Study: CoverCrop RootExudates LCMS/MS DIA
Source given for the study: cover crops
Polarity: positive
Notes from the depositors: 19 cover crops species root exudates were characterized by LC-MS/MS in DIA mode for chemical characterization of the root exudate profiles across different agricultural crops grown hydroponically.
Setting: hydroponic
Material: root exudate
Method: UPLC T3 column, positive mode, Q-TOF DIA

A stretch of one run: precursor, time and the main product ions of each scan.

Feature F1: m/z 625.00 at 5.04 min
553.3198 [100%], 365.1936 [67%], 554.3228 [25%], 567.2987 [22%], 307.1521 [18%], 406.2162 [18%], 149.0241 [18%], 366.1977 [13%], 84.9599 [11%], 603.9112 [9%], 279.0935 [8%], 347.1839 [8%], 405.1910 [8%], 114.0918 [8%], 589.2808 [8%], 207.0657 [8%], 201.0470 [7%], 569.3038 [7%], 604.4143 [7%], 406.7183 [6%], 133.0869 [6%], 563.3771 [6%], 581.3134 [6%], 555.3264 [5%], 112.1125 [5%], 568.3027 [5%], 121.0285 [4%], 547.8616 [4%], 613.3409 [4%], 479.2852 [4%], 537.2879 [4%], 597.3490 [4%], 381.1725 [3%], 204.9815 [3%], 548.3635 [3%], 507.2784 [3%]

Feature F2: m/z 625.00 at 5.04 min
553.3199 [100%], 365.1935 [85%], 567.2997 [30%], 149.0237 [29%], 554.3233 [25%], 307.1520 [22%], 406.2165 [22%], 366.1974 [16%], 207.0662 [15%], 84.9603 [15%], 603.9113 [12%], 589.2822 [12%], 405.1893 [11%], 563.3783 [11%], 279.0944 [11%], 347.1831 [11%], 201.0477 [11%], 114.0919 [10%], 604.4124 [9%], 569.3077 [8%], 568.3033 [8%], 121.0290 [7%], 406.7188 [7%], 112.1129 [7%], 547.8625 [7%], 581.3142 [7%], 133.0858 [6%], 597.3459 [6%], 204.9807 [6%], 421.1113 [5%], 555.3253 [5%], 613.3394 [5%], 405.2440 [5%], 507.2767 [5%], 427.2682 [5%], 548.3642 [5%]

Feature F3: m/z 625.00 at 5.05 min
365.1940 [100%], 553.3199 [71%], 149.0238 [47%], 567.2990 [35%], 307.1518 [25%], 207.0658 [23%], 366.1976 [20%], 554.3222 [17%], 406.2155 [16%], 563.3775 [16%], 84.9601 [16%], 405.1903 [16%], 279.0938 [15%], 201.0468 [14%], 603.9121 [14%], 589.2830 [13%], 347.1830 [13%], 114.0916 [12%], 121.0288 [12%], 604.4125 [11%], 597.3468 [10%], 112.1124 [10%], 421.1109 [10%], 204.9817 [9%], 405.2465 [9%], 547.8632 [8%], 229.0480 [8%], 569.3057 [7%], 568.3032 [7%], 133.0873 [7%], 548.3643 [6%], 507.2792 [6%], 581.3168 [6%], 427.2678 [6%], 406.7181 [6%], 277.1892 [5%]

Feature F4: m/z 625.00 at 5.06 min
365.1939 [100%], 149.0236 [61%], 553.3196 [36%], 207.0657 [33%], 307.1519 [29%], 567.2992 [24%], 366.1978 [21%], 84.9601 [17%], 405.1901 [16%], 121.0287 [16%], 201.0473 [16%], 563.3784 [16%], 597.3469 [15%], 279.0934 [15%], 603.9118 [14%], 347.1837 [14%], 204.9814 [13%], 421.1115 [12%], 114.0918 [12%], 112.1128 [12%], 229.0474 [10%], 405.2449 [9%], 406.2153 [9%], 589.2828 [9%], 547.8622 [9%], 604.4119 [8%], 554.3233 [8%], 222.1280 [7%], 548.3653 [7%], 611.3260 [7%], 265.1088 [7%], 507.2769 [6%], 277.1885 [6%], 305.1013 [6%], 427.2658 [6%], 581.3119 [6%]

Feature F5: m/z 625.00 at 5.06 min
365.1940 [100%], 149.0238 [60%], 207.0660 [33%], 307.1524 [28%], 366.1974 [19%], 597.3472 [18%], 84.9605 [16%], 121.0286 [16%], 567.3004 [15%], 279.0942 [14%], 553.3204 [14%], 347.1823 [13%], 201.0475 [13%], 204.9816 [13%], 405.1910 [13%], 421.1113 [13%], 563.3777 [12%], 114.0920 [11%], 229.0482 [10%], 603.9128 [10%], 405.2454 [9%], 547.8620 [9%], 112.1122 [9%], 604.4131 [8%], 611.3258 [8%], 305.1016 [7%], 427.2673 [7%], 548.3634 [6%], 222.1279 [6%], 265.1077 [6%], 338.1970 [6%], 507.2775 [6%], 417.2103 [5%], 97.9696 [5%], 589.2839 [5%], 289.1430 [5%]

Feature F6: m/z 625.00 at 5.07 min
365.1938 [100%], 149.0235 [44%], 307.1522 [27%], 207.0659 [24%], 366.1972 [19%], 597.3463 [17%], 347.1830 [14%], 84.9597 [12%], 121.0285 [11%], 279.0941 [11%], 201.0473 [10%], 405.1898 [10%], 421.1102 [10%], 547.8619 [9%], 204.9811 [9%], 114.0918 [9%], 563.3776 [8%], 611.3254 [8%], 603.9117 [8%], 112.1125 [8%], 405.2453 [8%], 229.0477 [7%], 548.3635 [6%], 567.2984 [6%], 427.2666 [6%], 604.4118 [5%], 265.1082 [5%], 289.1410 [5%], 338.1956 [5%], 507.2789 [5%], 222.1279 [4%], 305.1013 [4%], 97.9688 [4%], 308.1552 [4%], 367.2014 [4%], 475.3252 [4%]

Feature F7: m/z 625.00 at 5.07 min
365.1941 [100%], 149.0238 [31%], 307.1525 [25%], 366.1982 [19%], 597.3488 [16%], 207.0664 [16%], 547.8624 [13%], 347.1830 [13%], 84.9600 [12%], 279.0946 [11%], 405.1896 [9%], 548.3644 [9%], 611.3256 [9%], 201.0470 [9%], 421.1114 [8%], 114.0918 [8%], 121.0289 [7%], 563.3786 [7%], 405.2462 [7%], 112.1128 [7%], 603.9120 [7%], 204.9814 [6%], 229.0481 [6%], 427.2666 [5%], 604.4129 [5%], 289.1422 [4%], 311.1826 [4%], 338.1949 [4%], 310.1639 [4%], 97.9699 [4%], 567.2981 [4%], 367.2012 [4%], 265.1081 [4%], 507.2771 [4%], 308.1567 [4%], 463.3281 [4%]

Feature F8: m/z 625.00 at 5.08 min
365.1941 [100%], 307.1521 [24%], 149.0240 [23%], 547.8620 [23%], 366.1979 [19%], 597.3478 [18%], 548.3646 [15%], 207.0661 [14%], 84.9602 [14%], 611.3250 [13%], 347.1835 [12%], 563.3781 [11%], 201.0470 [10%], 405.1893 [10%], 421.1116 [10%], 114.0918 [10%], 279.0941 [9%], 112.1127 [9%], 405.2457 [9%], 310.1635 [7%], 311.1812 [7%], 427.2669 [6%], 229.0481 [6%], 603.9130 [6%], 121.0292 [5%], 598.3506 [5%], 548.8649 [5%], 604.4127 [5%], 507.2777 [5%], 338.1957 [5%], 97.9688 [4%], 463.3271 [4%], 343.1404 [4%], 289.1409 [4%], 308.1556 [3%], 367.2036 [3%]

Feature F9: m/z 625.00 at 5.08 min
365.1939 [100%], 547.8620 [42%], 597.3472 [33%], 548.3632 [28%], 563.3779 [25%], 149.0241 [23%], 307.1523 [23%], 611.3250 [19%], 84.9601 [19%], 366.1975 [19%], 279.0948 [15%], 421.1111 [15%], 405.2457 [15%], 207.0660 [15%], 311.1820 [15%], 201.0466 [15%], 310.1640 [13%], 114.0921 [13%], 347.1823 [12%], 112.1123 [12%], 405.1887 [12%], 229.0478 [10%], 548.8657 [9%], 598.3505 [8%], 427.2661 [7%], 507.2777 [7%], 603.9110 [7%], 564.3826 [7%], 604.4130 [7%], 463.3264 [6%], 97.9691 [6%], 367.2025 [5%], 597.4006 [5%], 475.3270 [5%], 597.8986 [5%], 338.1950 [4%]

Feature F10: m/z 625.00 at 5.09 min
365.1936 [100%], 547.8621 [83%], 597.3477 [66%], 563.3781 [58%], 548.3636 [56%], 611.3251 [34%], 311.1824 [33%], 84.9599 [29%], 149.0238 [29%], 405.2466 [26%], 307.1519 [25%], 279.0936 [25%], 421.1113 [24%], 207.0659 [23%], 310.1641 [22%], 114.0918 [22%], 112.1121 [21%], 201.0470 [21%], 598.3528 [20%], 366.1969 [18%], 548.8649 [18%], 405.1893 [18%], 564.3812 [17%], 229.0473 [14%], 347.1828 [12%], 507.2785 [10%], 427.2662 [10%], 603.9096 [10%], 597.8983 [10%], 475.3270 [10%], 97.9698 [10%], 597.4008 [8%], 612.3294 [8%], 463.3249 [7%], 91.0538 [7%], 567.2988 [7%]

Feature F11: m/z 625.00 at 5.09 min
547.8627 [100%], 597.3479 [82%], 563.3782 [72%], 365.1934 [70%], 548.3637 [67%], 311.1826 [46%], 611.3248 [41%], 84.9603 [37%], 279.0942 [29%], 149.0237 [28%], 405.2454 [28%], 114.0919 [27%], 310.1635 [26%], 421.1116 [25%], 201.0469 [24%], 307.1530 [23%], 112.1126 [22%], 598.3509 [21%], 548.8647 [21%], 207.0664 [21%], 564.3807 [19%], 405.1879 [15%], 229.0477 [15%], 366.1978 [13%], 612.3307 [12%], 427.2673 [12%], 475.3262 [12%], 347.1844 [12%], 597.3989 [11%], 597.8974 [10%], 97.9690 [9%], 576.4078 [8%], 309.1653 [8%], 91.0547 [8%], 581.3133 [8%], 507.2796 [8%]

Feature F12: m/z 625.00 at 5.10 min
547.8620 [100%], 597.3479 [99%], 548.3647 [68%], 563.3786 [65%], 311.1826 [56%], 365.1944 [52%], 611.3253 [45%], 84.9601 [36%], 149.0239 [32%], 405.2455 [28%], 598.3510 [26%], 114.0919 [26%], 421.1113 [25%], 279.0946 [25%], 310.1634 [24%], 201.0468 [23%], 207.0658 [23%], 307.1534 [21%], 548.8653 [20%], 112.1128 [20%], 229.0478 [18%], 405.1899 [18%], 564.3797 [17%], 612.3295 [13%], 597.8990 [11%], 97.9693 [11%], 427.2676 [11%], 333.1797 [9%], 366.1969 [9%], 581.3148 [9%], 475.3268 [9%], 597.4029 [8%], 312.1872 [8%], 309.1688 [8%], 387.1989 [8%], 267.1561 [8%]

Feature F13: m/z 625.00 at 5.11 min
597.3477 [100%], 547.8625 [70%], 548.3642 [43%], 311.1831 [40%], 563.3778 [36%], 611.3257 [34%], 149.0241 [32%], 365.1942 [31%], 598.3509 [26%], 84.9604 [21%], 405.2455 [19%], 207.0656 [18%], 421.1107 [17%], 279.0941 [17%], 201.0474 [17%], 307.1523 [16%], 114.0916 [15%], 229.0474 [15%], 548.8651 [13%], 310.1633 [13%], 112.1127 [13%], 564.3831 [11%], 405.1895 [10%], 612.3288 [9%], 581.3151 [7%], 597.8982 [7%], 427.2663 [7%], 575.3630 [7%], 333.1803 [7%], 475.3240 [7%], 97.9691 [6%], 613.3253 [6%], 387.1970 [6%], 121.0288 [6%], 599.3508 [6%], 312.1861 [6%]

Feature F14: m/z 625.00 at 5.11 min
597.3468 [100%], 547.8615 [45%], 548.3633 [30%], 149.0237 [29%], 311.1831 [28%], 598.3506 [27%], 611.3256 [25%], 563.3788 [24%], 365.1938 [20%], 207.0667 [18%], 84.9602 [17%], 421.1111 [14%], 405.2459 [14%], 229.0477 [13%], 279.0939 [11%], 114.0920 [11%], 307.1528 [11%], 201.0469 [11%], 548.8651 [10%], 112.1126 [10%], 564.3821 [8%], 310.1643 [7%], 405.1882 [7%], 576.4089 [7%], 599.3527 [7%], 121.0294 [7%], 612.3287 [6%], 575.3659 [6%], 581.3149 [6%], 613.3235 [5%], 333.1796 [5%], 597.9003 [5%], 387.1989 [5%], 354.1902 [5%], 204.9812 [5%], 97.9695 [5%]

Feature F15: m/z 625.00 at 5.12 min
597.3466 [100%], 547.8624 [30%], 598.3507 [27%], 149.0236 [24%], 563.3781 [19%], 548.3644 [19%], 611.3252 [16%], 365.1939 [16%], 311.1833 [15%], 207.0654 [13%], 84.9605 [11%], 405.2470 [11%], 229.0481 [11%], 279.0938 [10%], 421.1106 [9%], 201.0471 [9%], 307.1523 [8%], 114.0919 [8%], 112.1128 [7%], 599.3540 [7%], 121.0288 [6%], 575.3644 [6%], 548.8622 [6%], 576.4105 [6%], 564.3809 [6%], 613.3213 [5%], 612.3303 [5%], 405.1889 [5%], 204.9818 [4%], 581.3151 [4%], 354.1908 [4%], 597.8988 [4%], 133.0861 [4%], 427.2676 [3%], 333.1793 [3%], 97.9689 [3%]

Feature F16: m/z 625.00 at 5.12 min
597.3463 [100%], 598.3506 [29%], 149.0240 [19%], 547.8622 [19%], 563.3783 [15%], 611.3252 [14%], 548.3635 [11%], 365.1938 [11%], 207.0657 [9%], 84.9603 [8%], 405.2464 [8%], 311.1833 [7%], 599.3520 [7%], 279.0941 [6%], 307.1532 [6%], 114.0920 [6%], 575.3649 [6%], 421.1115 [6%], 229.0479 [6%], 204.9811 [5%], 613.3213 [5%], 112.1124 [5%], 201.0465 [5%], 121.0286 [5%], 576.4084 [5%], 564.3813 [4%], 548.8653 [4%], 428.2303 [4%], 405.1877 [4%], 612.3300 [3%], 133.0851 [3%], 427.2670 [3%], 354.1903 [3%], 581.3134 [3%], 97.9692 [3%], 597.8989 [2%]

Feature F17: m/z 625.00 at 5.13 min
597.3461 [100%], 598.3492 [27%], 149.0237 [18%], 611.3253 [13%], 563.3786 [13%], 547.8618 [12%], 365.1939 [10%], 548.3631 [8%], 207.0653 [7%], 405.2456 [6%], 84.9597 [6%], 599.3514 [6%], 575.3642 [6%], 279.0934 [5%], 201.0469 [5%], 311.1838 [5%], 613.3215 [5%], 307.1530 [5%], 121.0287 [5%], 112.1121 [5%], 114.0917 [5%], 204.9805 [5%], 576.4076 [4%], 229.0481 [4%], 564.3810 [4%], 428.2305 [4%], 421.1099 [4%], 133.0866 [3%], 612.3277 [3%], 427.2674 [3%], 405.1905 [3%], 581.3134 [3%], 305.0996 [2%], 548.8642 [2%], 354.1901 [2%], 597.5933 [2%]

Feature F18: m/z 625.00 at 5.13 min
597.3465 [100%], 598.3503 [27%], 149.0238 [24%], 611.3256 [17%], 563.3785 [14%], 365.1937 [12%], 547.8621 [11%], 207.0659 [9%], 548.3630 [8%], 84.9600 [7%], 405.2462 [7%], 121.0294 [7%], 311.1828 [7%], 307.1527 [7%], 204.9815 [6%], 428.2311 [6%], 279.0945 [6%], 201.0472 [6%], 114.0919 [6%], 599.3514 [6%], 575.3652 [6%], 613.3222 [5%], 427.2677 [5%], 112.1124 [5%], 612.3298 [5%], 229.0478 [4%], 564.3825 [4%], 576.4080 [4%], 421.1104 [4%], 133.0869 [4%], 305.1011 [4%], 405.1897 [3%], 581.3145 [3%], 265.1075 [3%], 481.2770 [3%], 548.8636 [3%]

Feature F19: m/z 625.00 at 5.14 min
597.3465 [100%], 149.0237 [34%], 598.3503 [27%], 611.3257 [26%], 365.1937 [20%], 563.3784 [19%], 547.8625 [16%], 428.2312 [13%], 207.0657 [13%], 311.1834 [13%], 84.9601 [10%], 307.1522 [10%], 548.3639 [10%], 405.2455 [10%], 121.0290 [9%], 204.9813 [9%], 279.0948 [9%], 427.2680 [8%], 201.0470 [8%], 112.1124 [7%], 114.0913 [7%], 613.3258 [7%], 612.3293 [6%], 599.3534 [6%], 575.3656 [6%], 386.2560 [5%], 428.7325 [5%], 576.4089 [5%], 564.3828 [5%], 421.1116 [5%], 305.0997 [5%], 229.0481 [5%], 133.0864 [4%], 450.2941 [4%], 581.3143 [4%], 265.1079 [4%]

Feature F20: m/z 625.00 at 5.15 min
597.3466 [100%], 149.0236 [41%], 611.3254 [33%], 365.1937 [31%], 428.2307 [28%], 598.3502 [27%], 563.3779 [24%], 547.8622 [24%], 311.1829 [23%], 307.1521 [17%], 84.9604 [16%], 548.3644 [16%], 405.2451 [14%], 201.0471 [13%], 279.0945 [13%], 207.0656 [13%], 427.2663 [13%], 204.9813 [12%], 114.0922 [11%], 450.2945 [11%], 428.7318 [10%], 121.0287 [10%], 112.1128 [9%], 612.3311 [9%], 613.3303 [9%], 386.2541 [8%], 576.4093 [7%], 305.1002 [7%], 481.2758 [7%], 581.3169 [6%], 421.1106 [6%], 133.0861 [6%], 354.1898 [6%], 366.1973 [6%], 575.3674 [6%], 564.3821 [5%]

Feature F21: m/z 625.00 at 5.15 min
597.3470 [100%], 365.1941 [35%], 611.3252 [33%], 311.1836 [32%], 149.0238 [30%], 598.3501 [28%], 547.8624 [28%], 428.2308 [27%], 563.3782 [20%], 548.3638 [17%], 84.9605 [16%], 307.1524 [16%], 405.2461 [16%], 279.0941 [14%], 450.2937 [13%], 201.0469 [13%], 427.2675 [13%], 428.7314 [11%], 207.0659 [11%], 114.0914 [11%], 613.3313 [10%], 112.1123 [9%], 612.3301 [9%], 581.3148 [8%], 481.2757 [8%], 576.4088 [8%], 121.0287 [8%], 325.2864 [7%], 204.9810 [7%], 208.1696 [7%], 386.2551 [7%], 421.1119 [7%], 366.1974 [7%], 133.0871 [6%], 599.3526 [6%], 354.1904 [6%]

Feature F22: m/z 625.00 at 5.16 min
597.3465 [100%], 365.1936 [33%], 598.3500 [26%], 611.3252 [25%], 311.1835 [25%], 547.8615 [20%], 428.2309 [15%], 149.0240 [15%], 563.3781 [14%], 548.3642 [14%], 84.9603 [13%], 405.2458 [12%], 279.0943 [12%], 450.2941 [11%], 307.1528 [11%], 201.0469 [10%], 114.0922 [10%], 427.2667 [8%], 112.1123 [8%], 481.2765 [7%], 581.3141 [7%], 613.3278 [7%], 208.1698 [7%], 599.3533 [7%], 576.4092 [6%], 325.2859 [6%], 612.3275 [6%], 366.1974 [6%], 428.7313 [6%], 207.0657 [5%], 604.4011 [5%], 312.1885 [5%], 347.1828 [5%], 248.1432 [4%], 354.1895 [4%], 133.0859 [4%]

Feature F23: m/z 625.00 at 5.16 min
597.3461 [100%], 365.1937 [33%], 598.3501 [27%], 611.3251 [21%], 311.1839 [19%], 547.8615 [15%], 84.9601 [12%], 563.3776 [11%], 279.0939 [10%], 405.2458 [10%], 201.0471 [10%], 548.3621 [9%], 307.1523 [8%], 114.0916 [8%], 428.2306 [8%], 149.0234 [7%], 112.1124 [7%], 481.2772 [7%], 450.2940 [6%], 581.3143 [6%], 604.4025 [6%], 427.2682 [6%], 599.3506 [6%], 366.1973 [6%], 613.3244 [5%], 576.4092 [5%], 612.3278 [5%], 248.1457 [4%], 133.0876 [4%], 463.3261 [4%], 575.3649 [4%], 325.2858 [4%], 531.2785 [4%], 347.1817 [4%], 604.9043 [4%], 208.1707 [4%]

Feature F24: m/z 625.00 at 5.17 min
597.3467 [100%], 365.1939 [28%], 598.3504 [28%], 611.3257 [18%], 311.1832 [11%], 547.8616 [10%], 84.9602 [10%], 405.2467 [8%], 563.3784 [8%], 279.0941 [8%], 201.0470 [7%], 548.3623 [7%], 114.0918 [6%], 307.1536 [6%], 599.3523 [6%], 112.1126 [6%], 604.4028 [6%], 581.3148 [6%], 481.2775 [5%], 366.1983 [5%], 149.0240 [5%], 604.9062 [5%], 613.3235 [4%], 612.3293 [4%], 463.3260 [4%], 427.2683 [4%], 133.0868 [4%], 575.3660 [4%], 450.2943 [3%], 531.2802 [3%], 428.2311 [3%], 347.1831 [3%], 97.9693 [3%], 405.1896 [3%], 576.4130 [3%], 419.2263 [3%]

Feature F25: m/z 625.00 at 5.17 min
597.3460 [100%], 598.3492 [27%], 365.1942 [19%], 611.3252 [16%], 84.9597 [8%], 604.4037 [6%], 405.2461 [6%], 311.1825 [6%], 279.0939 [6%], 599.3521 [6%], 547.8622 [6%], 114.0917 [5%], 201.0466 [5%], 112.1125 [5%], 581.3148 [5%], 149.0240 [5%], 613.3224 [4%], 307.1535 [4%], 604.9047 [4%], 481.2784 [4%], 427.2664 [4%], 575.3665 [4%], 463.3261 [4%], 563.3779 [4%], 612.3281 [4%], 548.3613 [4%], 366.1988 [3%], 133.0863 [3%], 313.1637 [2%], 425.2156 [2%], 347.1838 [2%], 576.4100 [2%], 97.9687 [2%], 419.2242 [2%], 523.3105 [2%], 405.1898 [2%]

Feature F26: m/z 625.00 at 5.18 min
597.3458 [100%], 598.3493 [27%], 611.3254 [19%], 365.1935 [13%], 84.9601 [9%], 604.4019 [8%], 279.0931 [6%], 114.0917 [6%], 599.3520 [6%], 604.9064 [6%], 201.0467 [6%], 405.2461 [5%], 481.2762 [5%], 581.3141 [5%], 612.3293 [5%], 149.0240 [5%], 613.3220 [4%], 112.1124 [4%], 463.3249 [4%], 575.3635 [4%], 311.1827 [4%], 427.2658 [4%], 547.8611 [4%], 307.1532 [4%], 313.1622 [3%], 133.0860 [3%], 425.2139 [3%], 563.3782 [3%], 97.9696 [3%], 379.2085 [3%], 576.4076 [3%], 548.3624 [2%], 405.1891 [2%], 238.1590 [2%], 605.4078 [2%], 366.1965 [2%]

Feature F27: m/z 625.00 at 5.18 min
597.3466 [100%], 598.3499 [27%], 611.3253 [24%], 604.4034 [13%], 84.9600 [11%], 604.9061 [9%], 365.1944 [9%], 279.0945 [8%], 201.0466 [7%], 114.0915 [7%], 599.3518 [6%], 405.2466 [6%], 481.2766 [6%], 149.0233 [6%], 612.3286 [6%], 112.1127 [6%], 463.3258 [5%], 581.3167 [5%], 427.2672 [5%], 613.3216 [5%], 425.2157 [4%], 547.8624 [4%], 313.1632 [4%], 307.1528 [4%], 575.3649 [4%], 605.4070 [4%], 133.0855 [4%], 238.1588 [4%], 97.9696 [3%], 405.1881 [3%], 379.2097 [3%], 311.1831 [3%], 563.3769 [3%], 305.1004 [3%], 523.3101 [3%], 419.2252 [3%]

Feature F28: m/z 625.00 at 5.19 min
597.3466 [100%], 611.3257 [36%], 598.3495 [26%], 604.4033 [26%], 604.9073 [18%], 84.9602 [16%], 279.0946 [14%], 201.0477 [13%], 114.0918 [12%], 149.0240 [10%], 481.2774 [10%], 112.1127 [9%], 612.3290 [9%], 427.2669 [9%], 405.2452 [8%], 365.1943 [8%], 238.1601 [8%], 581.3176 [8%], 463.3266 [7%], 605.4075 [7%], 425.2152 [6%], 599.3536 [6%], 491.8138 [6%], 379.2108 [6%], 305.0996 [6%], 405.1902 [6%], 313.1634 [6%], 307.1543 [5%], 133.0872 [5%], 97.9694 [5%], 613.3283 [5%], 547.8605 [5%], 523.3103 [4%], 541.3497 [4%], 575.3663 [4%], 226.1603 [4%]

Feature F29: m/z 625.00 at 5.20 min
597.3472 [100%], 604.4037 [61%], 611.3256 [57%], 604.9054 [41%], 84.9604 [34%], 598.3517 [28%], 114.0919 [28%], 279.0940 [26%], 201.0467 [24%], 149.0239 [21%], 238.1603 [19%], 112.1127 [17%], 481.2780 [17%], 605.4078 [16%], 405.2462 [16%], 612.3322 [15%], 427.2667 [12%], 581.3152 [12%], 379.2093 [12%], 305.1010 [11%], 491.8126 [11%], 463.3274 [10%], 204.9818 [10%], 133.0872 [10%], 425.2146 [10%], 405.1897 [10%], 97.9689 [9%], 365.1953 [9%], 307.1526 [9%], 419.2265 [8%], 551.3033 [8%], 210.1501 [8%], 331.2086 [8%], 207.0658 [8%], 563.3755 [8%], 541.3466 [8%]

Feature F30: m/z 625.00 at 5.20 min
604.4039 [100%], 604.9055 [74%], 597.3466 [64%], 611.3252 [53%], 84.9603 [51%], 114.0918 [43%], 279.0942 [40%], 149.0242 [35%], 201.0468 [34%], 605.4080 [31%], 481.2776 [30%], 238.1599 [28%], 112.1126 [26%], 563.3759 [21%], 491.8118 [20%], 405.2475 [20%], 379.2088 [19%], 305.0999 [18%], 405.1888 [16%], 307.1541 [16%], 598.3492 [15%], 581.3133 [15%], 97.9689 [15%], 331.2090 [14%], 576.4112 [14%], 207.0674 [14%], 612.3286 [14%], 437.1920 [13%], 427.2668 [13%], 492.3128 [13%], 551.3036 [13%], 226.1600 [12%], 204.9807 [12%], 343.1758 [12%], 91.0548 [12%], 419.2256 [12%]

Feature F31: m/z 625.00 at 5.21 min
604.4043 [100%], 604.9058 [68%], 84.9602 [43%], 114.0920 [36%], 279.0946 [33%], 201.0474 [29%], 149.0240 [26%], 238.1597 [26%], 611.3245 [24%], 605.4068 [24%], 563.3778 [23%], 112.1128 [22%], 481.2768 [21%], 597.3481 [20%], 379.2079 [19%], 491.8127 [15%], 405.1901 [15%], 437.1908 [14%], 226.1601 [14%], 305.1012 [14%], 307.1531 [14%], 405.2455 [14%], 331.2094 [13%], 461.2354 [12%], 576.4092 [11%], 319.2383 [11%], 551.3060 [11%], 581.3145 [10%], 97.9689 [10%], 449.2751 [10%], 207.0658 [10%], 343.1747 [10%], 492.3134 [10%], 204.9804 [9%], 351.1787 [9%], 91.0544 [9%]

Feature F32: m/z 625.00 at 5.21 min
604.4040 [100%], 604.9053 [69%], 84.9603 [37%], 114.0917 [33%], 279.0942 [31%], 201.0470 [31%], 563.3777 [29%], 605.4076 [25%], 238.1597 [24%], 149.0240 [22%], 481.2770 [19%], 379.2086 [19%], 112.1129 [19%], 461.2360 [16%], 226.1592 [16%], 319.2386 [16%], 331.2097 [15%], 491.8121 [14%], 307.1526 [14%], 305.1002 [13%], 611.3253 [13%], 405.1890 [12%], 437.1908 [11%], 449.2717 [11%], 576.4114 [11%], 492.3135 [11%], 345.1318 [10%], 551.3046 [10%], 97.9693 [10%], 207.0665 [10%], 405.2466 [10%], 597.3478 [9%], 593.4122 [9%], 615.3909 [9%], 581.3162 [9%], 210.1485 [8%]

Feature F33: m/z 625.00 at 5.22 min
604.4042 [100%], 604.9060 [68%], 84.9602 [33%], 563.3792 [33%], 114.0915 [30%], 605.4066 [25%], 279.0946 [24%], 201.0472 [23%], 379.2108 [21%], 331.2094 [20%], 149.0238 [19%], 238.1590 [18%], 226.1596 [18%], 112.1128 [16%], 461.2370 [15%], 481.2764 [15%], 307.1523 [14%], 319.2383 [13%], 491.8121 [12%], 405.1900 [12%], 449.2708 [11%], 450.2460 [11%], 564.3826 [10%], 305.1000 [10%], 345.1322 [9%], 576.4088 [9%], 210.1496 [8%], 551.3048 [8%], 97.9689 [8%], 351.1787 [8%], 615.3949 [8%], 541.3464 [8%], 423.2365 [8%], 207.0657 [7%], 437.1917 [7%], 492.3134 [7%]

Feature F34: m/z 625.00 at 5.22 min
604.4044 [100%], 604.9059 [71%], 563.3784 [32%], 84.9600 [29%], 114.0917 [27%], 605.4088 [27%], 279.0944 [24%], 331.2093 [23%], 201.0474 [23%], 149.0239 [22%], 379.2097 [20%], 481.2785 [16%], 226.1595 [16%], 307.1529 [16%], 450.2435 [16%], 112.1127 [15%], 238.1598 [15%], 319.2388 [14%], 449.2711 [13%], 491.8139 [12%], 461.2364 [12%], 615.3952 [11%], 564.3815 [10%], 405.1908 [10%], 305.1010 [10%], 605.9077 [8%], 576.4111 [8%], 97.9690 [8%], 551.3061 [8%], 541.3475 [8%], 210.1482 [7%], 492.3132 [7%], 612.3895 [7%], 207.0665 [7%], 437.1940 [7%], 204.9811 [7%]

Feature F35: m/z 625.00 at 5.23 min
604.4048 [100%], 604.9058 [70%], 563.3794 [28%], 84.9601 [27%], 605.4081 [27%], 331.2093 [25%], 114.0919 [25%], 149.0240 [24%], 450.2432 [21%], 279.0940 [21%], 379.2104 [20%], 201.0476 [19%], 307.1527 [16%], 226.1600 [14%], 112.1126 [13%], 319.2386 [13%], 481.2787 [13%], 238.1592 [12%], 449.2717 [11%], 576.4101 [10%], 551.3073 [10%], 148.0401 [9%], 305.1018 [9%], 405.1905 [9%], 130.0299 [9%], 615.3932 [8%], 97.9691 [8%], 450.7458 [8%], 461.2385 [8%], 491.8127 [8%], 605.9077 [8%], 564.3808 [7%], 619.3954 [7%], 492.3145 [7%], 223.2165 [7%], 228.1642 [7%]

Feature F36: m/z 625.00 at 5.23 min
604.4045 [100%], 604.9063 [68%], 605.4072 [28%], 149.0241 [27%], 84.9601 [27%], 563.3785 [27%], 450.2431 [26%], 331.2094 [23%], 114.0915 [21%], 201.0475 [19%], 279.0943 [18%], 307.1525 [15%], 379.2093 [14%], 148.0399 [14%], 130.0287 [13%], 112.1131 [12%], 449.2708 [12%], 319.2394 [11%], 481.2772 [10%], 450.7442 [10%], 576.4103 [10%], 405.1900 [9%], 226.1588 [9%], 238.1592 [9%], 615.3945 [8%], 619.3933 [8%], 551.3043 [8%], 133.0873 [8%], 97.9692 [8%], 564.3813 [7%], 224.2146 [7%], 210.1490 [7%], 593.4089 [6%], 605.9058 [6%], 491.8113 [6%], 612.3917 [6%]

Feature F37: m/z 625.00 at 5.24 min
604.4037 [100%], 604.9058 [67%], 450.2440 [37%], 605.4071 [28%], 563.3782 [27%], 149.0242 [27%], 84.9598 [24%], 331.2094 [23%], 148.0400 [20%], 114.0917 [20%], 279.0947 [20%], 201.0466 [19%], 130.0289 [17%], 307.1536 [16%], 619.3917 [15%], 379.2103 [15%], 450.7446 [14%], 319.2388 [13%], 449.2719 [12%], 112.1125 [12%], 133.0871 [11%], 481.2775 [10%], 551.3034 [9%], 238.1596 [8%], 405.1909 [8%], 615.3940 [8%], 226.1588 [8%], 491.8128 [7%], 564.3831 [7%], 569.2996 [7%], 389.2157 [7%], 210.1499 [7%], 612.3870 [7%], 97.9694 [7%], 576.4095 [7%], 593.4121 [6%]

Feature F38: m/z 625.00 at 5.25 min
604.4047 [100%], 604.9058 [69%], 450.2446 [51%], 149.0244 [33%], 563.3790 [31%], 605.4073 [27%], 148.0398 [25%], 331.2095 [25%], 84.9603 [25%], 130.0296 [22%], 450.7456 [22%], 114.0919 [21%], 619.3927 [18%], 319.2389 [17%], 201.0470 [17%], 279.0937 [16%], 307.1526 [16%], 449.2731 [15%], 379.2104 [15%], 133.0871 [12%], 112.1125 [12%], 564.3837 [9%], 481.2777 [8%], 389.2166 [8%], 238.1591 [8%], 102.0351 [8%], 551.3049 [8%], 405.1895 [8%], 451.2462 [7%], 615.3964 [7%], 605.9074 [7%], 137.0709 [7%], 89.0607 [7%], 569.3046 [7%], 97.9691 [6%], 210.1478 [6%]

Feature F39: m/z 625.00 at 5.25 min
604.4045 [100%], 604.9055 [66%], 450.2445 [52%], 149.0243 [46%], 148.0399 [33%], 331.2094 [33%], 130.0297 [29%], 619.3917 [26%], 319.2385 [25%], 84.9602 [25%], 605.4067 [24%], 563.3781 [24%], 114.0920 [21%], 450.7454 [20%], 201.0472 [19%], 279.0940 [18%], 307.1534 [17%], 449.2714 [15%], 133.0867 [14%], 379.2092 [13%], 112.1124 [11%], 389.2145 [10%], 102.0349 [10%], 137.0711 [10%], 481.2762 [9%], 405.1903 [9%], 238.1596 [8%], 237.1583 [8%], 620.3935 [8%], 292.0925 [8%], 605.9073 [8%], 615.3964 [7%], 97.9688 [7%], 451.2449 [7%], 207.0667 [7%], 593.4113 [7%]

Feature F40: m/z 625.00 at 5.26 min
604.4048 [100%], 604.9061 [69%], 149.0244 [51%], 331.2096 [50%], 148.0402 [38%], 319.2381 [37%], 450.2442 [33%], 130.0293 [32%], 619.3906 [28%], 84.9601 [26%], 605.4064 [24%], 114.0919 [23%], 279.0945 [19%], 201.0470 [18%], 449.2707 [18%], 563.3776 [16%], 137.0712 [15%], 133.0863 [14%], 307.1529 [13%], 450.7445 [13%], 112.1125 [13%], 379.2096 [12%], 237.1606 [12%], 102.0345 [10%], 615.3947 [9%], 405.1896 [9%], 292.0936 [9%], 620.3939 [8%], 481.2758 [8%], 238.1594 [8%], 389.2151 [8%], 263.2130 [8%], 207.0666 [8%], 97.9697 [8%], 320.2415 [7%], 332.2128 [7%]
